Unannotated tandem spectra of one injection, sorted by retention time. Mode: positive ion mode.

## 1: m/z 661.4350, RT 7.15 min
strong (>30%): 661.4337
medium (5-30%): 605.3782 549.3131 493.2533
weak (<5%): 437.1799 301.1384 659.3145 437.1966 381.1217

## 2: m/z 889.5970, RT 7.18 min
strong (>30%): 788.6171 807.6365 799.5084 219.1737 802.6215 184.0724
medium (5-30%): 686.3894 748.5535 743.4454 564.3334 524.2740 742.4559 686.3610 829.4911

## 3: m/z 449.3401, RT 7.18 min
strong (>30%): 449.3387 59.0632
medium (5-30%): 319.2008

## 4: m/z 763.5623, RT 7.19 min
strong (>30%): 184.0727 185.0756
medium (5-30%): 761.1673 124.9997
weak (<5%): 511.3586

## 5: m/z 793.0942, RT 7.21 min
strong (>30%): 184.0724 185.0766 793.1022 186.0757
medium (5-30%): 785.5841 784.5831 790.6330 652.5635 734.5599 763.5974 187.0813 762.6068 608.5449
weak (<5%): 608.5901

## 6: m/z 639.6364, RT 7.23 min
strong (>30%): 639.6364
medium (5-30%): 88.1138 534.5203 622.3157 264.2704 552.5382 622.2944
weak (<5%): 510.2697 370.3562 504.5280 565.2625 534.5463 510.1693 510.1948

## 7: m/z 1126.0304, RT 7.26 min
strong (>30%): 574.5130 1126.0452
medium (5-30%): 574.5423 788.6456 789.5891 811.6503 743.5432 850.0872 788.5972
weak (<5%): 789.6281 788.5695

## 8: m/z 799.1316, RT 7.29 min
strong (>30%): 788.6137 184.0731
medium (5-30%): 790.6192 789.6163 751.5218 627.5308 791.6237
weak (<5%): 605.5491 799.1313 185.0757 787.6666 606.5529 786.6487 194.0581

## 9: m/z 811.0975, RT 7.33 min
strong (>30%): 184.0731
medium (5-30%): 793.6550 752.5254 751.5198 627.5257 628.5308
weak (<5%): 811.0986 809.0773 788.6124 124.9999 605.5486 606.5543 86.0975 146.9820

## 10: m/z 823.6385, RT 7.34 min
strong (>30%): 823.6295 810.5945
medium (5-30%): 811.6126 184.0732 814.6319
weak (<5%): 777.5353 751.5251 653.5477 812.6130 627.5272 752.5273 722.5536 185.0762 682.5806

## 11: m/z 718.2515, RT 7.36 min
strong (>30%): 184.0712 445.3609 617.1752 700.5560 616.1653 429.3686
medium (5-30%): 185.0744 616.2053 579.5398 577.5209 577.5505 700.5930 369.3541 683.4813

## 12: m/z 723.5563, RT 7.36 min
strong (>30%): 582.5418 723.5603
medium (5-30%): 580.5328 581.5382
weak (<5%): 579.5242

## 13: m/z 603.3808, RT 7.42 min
strong (>30%): 264.2715 265.2738
medium (5-30%): 369.3600 585.5602 586.3306 584.5651

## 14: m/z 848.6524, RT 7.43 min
strong (>30%): 848.6439
medium (5-30%): 836.6093 790.6224 184.0729
weak (<5%): 837.6078 777.5399 801.5472 653.5421 789.6006 677.5412 665.5435 837.6357 789.5580 802.5407

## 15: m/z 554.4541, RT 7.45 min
strong (>30%): 369.3507 554.4606
medium (5-30%): 536.5363
weak (<5%): 537.4291 266.2783 161.1332 265.2726 243.2114 147.1174 203.1811 287.2725 537.4097 264.2623 273.2523

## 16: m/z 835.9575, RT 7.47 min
strong (>30%): 777.5339 653.5468
medium (5-30%): 184.0730 776.5856 777.6223 631.5634 652.5876 146.9811
weak (<5%): 814.6267 810.6044 833.6490 833.9590 815.6260 652.5347

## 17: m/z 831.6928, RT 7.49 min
strong (>30%): 831.6895
medium (5-30%): 773.6452 184.0730
weak (<5%): 465.3416 825.5913 822.6539 826.6201 824.6259 772.5058

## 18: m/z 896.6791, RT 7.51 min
strong (>30%): 838.6268 896.6695
medium (5-30%): 836.6071 184.0722
weak (<5%): 811.6036 837.5767 821.6440

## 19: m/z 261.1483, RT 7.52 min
strong (>30%): 98.9741 160.0031 140.0039
medium (5-30%): 99.9779 201.0666 159.0012 159.0392 219.0521 244.1180 160.0370 140.9842 201.0204 244.2041 226.1728

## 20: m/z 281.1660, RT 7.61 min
strong (>30%): 151.0283 150.0264 149.0223
medium (5-30%): 281.1650 207.0907 206.0893 121.0289
weak (<5%): 122.0315 123.0341 205.0844 93.0322

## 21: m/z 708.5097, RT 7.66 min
strong (>30%): 708.5091 663.4484
medium (5-30%): 607.3909 551.3282 495.2658 567.5577
weak (<5%): 593.5182 685.4547 575.5150 439.1930 566.5585 667.2453 667.2181 565.5584

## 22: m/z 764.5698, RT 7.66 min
strong (>30%): 764.5707
medium (5-30%): 102.1292 663.4530 579.5331
weak (<5%): 607.3880 551.3265 101.1077 495.2682 623.5768

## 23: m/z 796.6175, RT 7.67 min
strong (>30%): 796.6216
medium (5-30%): 778.6521 737.5461 616.5992
weak (<5%): 184.0727 663.4487 264.2705 250.2513 655.5956 607.5574 598.5796 736.4999 634.6083 591.5679

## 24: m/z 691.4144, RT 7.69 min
strong (>30%): 413.2634 301.1384
medium (5-30%): 691.4188
weak (<5%): 689.2620

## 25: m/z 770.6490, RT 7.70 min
strong (>30%): 752.6359 770.6434 590.5815
medium (5-30%): 250.2522 572.5779 608.5878 264.2659 184.0720 629.5785
weak (<5%): 574.5973 268.2664 560.5848 238.2523 560.5570

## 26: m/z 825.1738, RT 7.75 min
strong (>30%): 184.0726 814.6797 813.6805
medium (5-30%): 776.5886 777.5928 652.5983 185.0753 766.5465 653.5979 815.6860
weak (<5%): 809.6607

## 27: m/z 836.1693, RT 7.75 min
strong (>30%): 777.5914 653.5981 776.5885 652.5960
medium (5-30%): 836.1617

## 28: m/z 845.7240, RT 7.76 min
strong (>30%): 787.6646
medium (5-30%): 184.0726
weak (<5%): 787.5938 666.6367 828.6889

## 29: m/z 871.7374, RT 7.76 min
strong (>30%): 813.6797
medium (5-30%): 871.7335 184.0723

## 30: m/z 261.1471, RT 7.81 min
strong (>30%): 160.0011 98.9784 99.9802 159.0035 244.1573
medium (5-30%): 140.0017 205.1118 156.0940 160.0306 141.0032 220.0451

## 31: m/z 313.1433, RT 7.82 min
strong (>30%): 149.0224 91.0570 313.1427 205.0876
medium (5-30%): 239.0686 105.0314 269.0333
weak (<5%): 212.1232 281.2588 253.1600 65.0406 169.0979 59.0631 85.0670

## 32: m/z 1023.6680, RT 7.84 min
strong (>30%): 1023.6774 199.1322
medium (5-30%): 835.6583 1006.6517
weak (<5%): 633.5369 837.6505 963.6355 836.6440 988.5956 988.6514 219.1792 745.5489 776.5946 633.5074

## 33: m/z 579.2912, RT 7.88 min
strong (>30%): 301.1405
medium (5-30%): 579.2907

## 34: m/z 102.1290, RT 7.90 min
strong (>30%): 60.0470 102.1272
medium (5-30%): 60.0835
weak (<5%): 84.0818 58.0683 61.0682 74.0966 57.0715

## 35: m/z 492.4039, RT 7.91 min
strong (>30%): 102.1278 492.3984
medium (5-30%): 391.2807 149.0193 301.1477
weak (<5%): 410.4376 149.0326 475.1886 102.0927 101.1068 279.1548 411.1022 197.1149 100.1167

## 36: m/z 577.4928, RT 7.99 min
strong (>30%): 445.3659 429.3703 430.3761 369.3525 488.4295
medium (5-30%): 265.2739 413.2516 165.0872 243.2243 282.1614 264.2611 247.2359 149.1316 485.4423

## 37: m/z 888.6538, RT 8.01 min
strong (>30%): 801.6788 830.6578 806.6387
medium (5-30%): 829.5623 184.0733 705.5687 828.6246 823.6691 806.6690 830.6954 828.6512 705.5978
weak (<5%): 885.8095 787.6523

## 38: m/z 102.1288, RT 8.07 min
strong (>30%): 102.1279 60.0474
medium (5-30%): 60.0837
weak (<5%): 58.0670 74.1003 84.0815 61.0671 57.0729 72.0841

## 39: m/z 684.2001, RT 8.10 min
strong (>30%): 684.1995
medium (5-30%): 429.0871 341.0170 355.0695 221.0835
weak (<5%): 281.0498 400.9849 207.0314 266.9988 147.0654 295.1007 489.0591 666.6338 445.1145

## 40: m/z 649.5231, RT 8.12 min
strong (>30%): 649.5208
medium (5-30%): 631.6280 631.5880
weak (<5%): 59.0616 369.3597 59.0682 572.3005 133.0880 263.2572

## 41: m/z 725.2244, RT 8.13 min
strong (>30%): 643.5270 725.2282
medium (5-30%): 59.0631 335.1178 413.2701
weak (<5%): 357.2009 665.4793 722.9246 665.4965 690.4700 429.3739 609.3975 104.9880

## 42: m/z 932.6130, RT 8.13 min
strong (>30%): 876.5457 219.1736 255.1394
medium (5-30%): 820.4809 311.2001 764.4301 199.0740 820.5092 714.4630 845.4485 874.6791 850.6700 850.6463 88.1149

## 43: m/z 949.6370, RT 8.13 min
strong (>30%): 949.6382
medium (5-30%): 219.1730 876.5461 932.6011 820.4814 255.1375 764.4295 311.1990
weak (<5%): 199.0725 658.3704 714.4448 367.2619 918.5823 708.3755

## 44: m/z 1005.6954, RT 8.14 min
strong (>30%): 1005.7001
medium (5-30%): 932.6082 311.1989 876.5477 219.1723 255.1369
weak (<5%): 820.4772 423.3249 367.2624 764.4255 988.6785 820.5060 988.6423 199.0716

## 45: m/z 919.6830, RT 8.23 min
strong (>30%): 919.6823 837.6791
medium (5-30%): 778.6063
weak (<5%): 654.6132

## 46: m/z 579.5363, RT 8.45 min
strong (>30%): 301.1405
medium (5-30%): 579.5307
weak (<5%): 302.1446

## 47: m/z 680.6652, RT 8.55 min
strong (>30%): 680.6625 663.4495
medium (5-30%): 607.3855 551.3228 59.0629 495.2609
weak (<5%): 604.6053 439.2023 369.3579 622.6046 662.6421 678.4893 264.2675 586.5878

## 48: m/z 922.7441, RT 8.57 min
strong (>30%): 644.5903 922.7335
weak (<5%): 301.1396

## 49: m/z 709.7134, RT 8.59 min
strong (>30%): 709.7089
medium (5-30%): 88.1133 604.6051 692.4927 594.5372 622.5928
weak (<5%): 594.5078 650.1342 431.2565 671.5956 59.0647 264.2762 650.1691 632.6473

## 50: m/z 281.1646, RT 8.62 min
strong (>30%): 151.0281 150.0267 149.0232
medium (5-30%): 281.1644 207.0908 206.0890
weak (<5%): 121.0294 123.0343 205.0861 122.0316

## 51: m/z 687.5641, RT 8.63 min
strong (>30%): 369.3516 392.2875 391.2830 279.1589 149.0229
medium (5-30%): 319.2251 280.1655 167.0338 150.0258 652.5805 205.0830 301.2150 408.3181 670.6106

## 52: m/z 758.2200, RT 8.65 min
strong (>30%): 758.2177
medium (5-30%): 184.0719 281.0499 503.1044 429.0882
weak (<5%): 341.0157 355.0703 415.0351 221.0836 326.9615 207.0309 147.0655 295.1042 756.1541

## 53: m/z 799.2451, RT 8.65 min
strong (>30%): 799.2466 392.2859 391.2798
medium (5-30%): 59.0632 737.4355 184.0699 149.0227
weak (<5%): 737.4553 743.4357 167.0327 279.1479 739.4718 280.1674 748.5324

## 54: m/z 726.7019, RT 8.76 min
strong (>30%): 726.6973 685.4346
medium (5-30%): 357.2038 358.2064 88.1135 370.3537 691.5919 359.2216 371.3546 369.3491
weak (<5%): 372.3640 59.0627 668.6060 658.6288

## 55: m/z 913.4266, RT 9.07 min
strong (>30%): 811.3983
medium (5-30%): 913.4273 266.9790 709.3755
weak (<5%): 812.6053 878.7161

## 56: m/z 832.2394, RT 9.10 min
strong (>30%): 832.2374
medium (5-30%): 355.0693 773.5078 649.5110 369.3513 281.0513
weak (<5%): 184.0730 221.0843 503.1098 429.3187 429.0896 415.0329 341.0176 577.1227

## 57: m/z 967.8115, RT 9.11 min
strong (>30%): 967.8146
medium (5-30%): 184.0729
weak (<5%): 689.5701 685.5615 711.4732

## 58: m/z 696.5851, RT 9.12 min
strong (>30%): 696.5857 369.3507 581.5395 678.6740
medium (5-30%): 311.2212 293.2098 579.5319
weak (<5%): 370.3541 636.1611 679.5635 660.6618 310.3089 328.3183 161.1351

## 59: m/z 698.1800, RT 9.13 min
strong (>30%): 638.1564 698.1752
medium (5-30%): 594.1705 656.1700 521.1380
weak (<5%): 370.3556 369.3533 371.3575 498.1547 579.1433

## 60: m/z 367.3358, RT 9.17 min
strong (>30%): 88.1132 89.1163
weak (<5%): 322.3096

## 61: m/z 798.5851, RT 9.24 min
strong (>30%): 391.2820 798.5813
medium (5-30%): 149.0224 680.6182 279.1576 167.0335
weak (<5%): 408.3072 780.5529 261.1474 780.7154 713.5818 747.4982 88.1141 184.0718

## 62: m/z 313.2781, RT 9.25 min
strong (>30%): 149.0227 91.0549 205.0871
medium (5-30%): 296.2023 239.0678 269.0311 281.2397
weak (<5%): 269.0411 227.1881 187.0323 222.9078 277.2141 212.1467 210.9232

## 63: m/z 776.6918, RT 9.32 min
strong (>30%): 640.6261
medium (5-30%): 675.6660 360.3533 759.7237 119.0264 88.1131
weak (<5%): 658.6328 102.0913 716.4678 680.6190 716.5728 641.6235 118.0841 616.1492

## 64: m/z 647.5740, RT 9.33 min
strong (>30%): 647.5744
medium (5-30%): 369.3531
weak (<5%): 279.2318 359.2988 367.3340 371.2944 385.3171 301.1403 313.2854 591.4109 549.4608 535.4665 319.2600 439.3623

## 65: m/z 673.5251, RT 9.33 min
strong (>30%): 638.6147
medium (5-30%): 358.3419 370.3543 371.3530
weak (<5%): 673.5190 656.6158 369.3638 614.2045 303.2319 395.3142 368.3431 655.6668 639.6149 640.6394

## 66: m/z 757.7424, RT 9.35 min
strong (>30%): 757.7469 697.5897
medium (5-30%): 100.1117 337.2387 338.2462 367.2476 696.5795 184.0731
weak (<5%): 696.6024 503.1040 398.2949 370.3549 429.1003

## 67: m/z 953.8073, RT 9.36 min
strong (>30%): 640.6266 675.6674 279.1599
medium (5-30%): 205.0890 658.6405 360.3473
weak (<5%): 876.6111 846.5333 149.0221 808.5787 893.5791 577.5042 296.1873 639.6403

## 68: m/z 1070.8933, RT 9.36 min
strong (>30%): 1070.8937 680.6196 413.2661
weak (<5%): 663.4424 414.2733 679.6005 184.0701 680.4659

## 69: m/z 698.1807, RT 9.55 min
strong (>30%): 638.1569 698.1737
medium (5-30%): 594.1696 656.1680 521.1349
weak (<5%): 681.4995 550.1804 656.2009 695.9842 663.6249 498.1510 681.5584

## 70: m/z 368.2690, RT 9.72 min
strong (>30%): 88.1123 368.2656 89.1161
medium (5-30%): 266.9785 90.1188
weak (<5%): 323.3131 199.9631 102.0897 164.9540 351.2323 333.2785 302.1417 322.3096

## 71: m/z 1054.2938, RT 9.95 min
strong (>30%): 1054.2928
medium (5-30%): 355.0704 184.0729
weak (<5%): 429.0880 503.1062 281.0495 221.0836 1037.2601 341.0147 185.0742 577.1342 415.0322 973.7374 295.1014

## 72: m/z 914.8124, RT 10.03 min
strong (>30%): 914.8036
medium (5-30%): 603.5316 88.1134
weak (<5%): 897.7560 601.5135 615.4943 577.5198 641.5142 599.5016 59.0635 575.5036 627.5382

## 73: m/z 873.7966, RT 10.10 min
strong (>30%): 856.7391 576.5006 575.4971 600.5012 577.5065 599.4938 578.5103 602.5123 574.4883
medium (5-30%): 601.5101 573.4788 598.4872 838.7270 572.4734

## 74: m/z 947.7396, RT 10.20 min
strong (>30%): 602.5218 601.5184 626.5219 930.7623 648.5069 625.5190
medium (5-30%): 650.5225 624.5067 647.5028 339.2899 649.5174 628.5353 623.5016 944.7550

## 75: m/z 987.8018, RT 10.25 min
strong (>30%): 987.8041
medium (5-30%): 927.7202 902.7250 929.7343 927.6722 905.7274
weak (<5%): 905.7594 929.7812 59.0641 928.7013 621.4967 943.6971 575.4965 970.8498

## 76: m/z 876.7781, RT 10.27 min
strong (>30%): 876.7801
medium (5-30%): 577.5043 578.5099 859.7542 576.4989 602.5109 603.5181 579.5139 604.5267 575.4907
weak (<5%): 605.5257 601.5064 574.4857 600.5036

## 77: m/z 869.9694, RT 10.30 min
strong (>30%): 782.5544 811.6476 782.5985 599.4946 812.5947 811.6747
medium (5-30%): 549.4962 597.5016 603.5336 184.0703 575.4835
weak (<5%): 782.5776 599.5181 575.5005

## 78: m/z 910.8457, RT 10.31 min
strong (>30%): 589.5179 893.7546 892.8444 611.5020 625.5153
medium (5-30%): 577.5154 637.5151 601.5170 613.5165 563.4993 606.6124 575.5004 587.5007 339.2900

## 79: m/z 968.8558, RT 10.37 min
strong (>30%): 968.8552
medium (5-30%): 88.1130
weak (<5%): 577.5200 625.5195 373.2093

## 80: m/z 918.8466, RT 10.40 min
strong (>30%): 918.8407 88.1136
medium (5-30%): 614.8932 613.8898
weak (<5%): 915.9029 575.4984 603.5272 577.5110 615.8918 88.0760

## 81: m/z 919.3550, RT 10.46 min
strong (>30%): 919.3520 614.8932 613.8894
medium (5-30%): 615.9021 612.8867
weak (<5%): 916.4176 616.9006 611.9322

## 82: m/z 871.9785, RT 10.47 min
strong (>30%): 601.5182 573.4869 599.5058 575.5063 854.7326 813.6288 784.5723 549.4922
medium (5-30%): 577.5140 855.7572 784.6064 576.5165 551.4916 574.4741

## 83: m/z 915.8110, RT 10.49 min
strong (>30%): 611.8765 612.8830 613.8892 610.8714
medium (5-30%): 915.8111 614.8934
weak (<5%): 609.8640 913.4116 59.0634

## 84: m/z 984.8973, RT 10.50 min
strong (>30%): 984.8905
medium (5-30%): 102.1284 88.1132

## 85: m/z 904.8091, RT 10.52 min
strong (>30%): 904.8105
medium (5-30%): 604.5300 605.5330 603.5206 887.7874
weak (<5%): 606.5430 630.5476 602.5222 631.5484 579.5242 607.5439 578.5176 580.5244 629.5324

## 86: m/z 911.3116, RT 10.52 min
strong (>30%): 911.3060
medium (5-30%): 608.8580 607.8508 606.8456 609.8638 610.8717 611.8755
weak (<5%): 612.8839 605.8370 613.8808 908.3909

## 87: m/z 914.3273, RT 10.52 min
strong (>30%): 914.3236 610.8709
medium (5-30%): 609.8640 611.8765 612.8829 613.8917
weak (<5%): 608.8531 614.8945 911.4052

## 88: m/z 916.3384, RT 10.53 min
strong (>30%): 916.3361 611.8772 612.8836
medium (5-30%): 613.8898 610.8719
weak (<5%): 614.8928 913.4117

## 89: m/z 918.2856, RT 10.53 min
strong (>30%): 613.8891
medium (5-30%): 614.8950 612.8848
weak (<5%): 915.4152 611.8810 615.8997 611.9306

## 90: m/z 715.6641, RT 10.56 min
strong (>30%): 370.3533 369.3498
medium (5-30%): 698.5936
weak (<5%): 161.1322 147.1165 243.2100 135.1168 175.1478 233.2254 259.2417 287.2725 244.2133 257.2255 203.1790

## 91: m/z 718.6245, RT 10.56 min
strong (>30%): 718.6258 371.3579
medium (5-30%): 370.3537 372.3608 369.3512
weak (<5%): 373.3643 701.6173 396.3687 148.1196 397.3754 395.3652 147.1162 398.3806 683.5267

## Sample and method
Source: Mus musculus
Time: 16 weeks of age
Treatment: control diet
Material: plasma
Strain: C57BL/6
Dataset: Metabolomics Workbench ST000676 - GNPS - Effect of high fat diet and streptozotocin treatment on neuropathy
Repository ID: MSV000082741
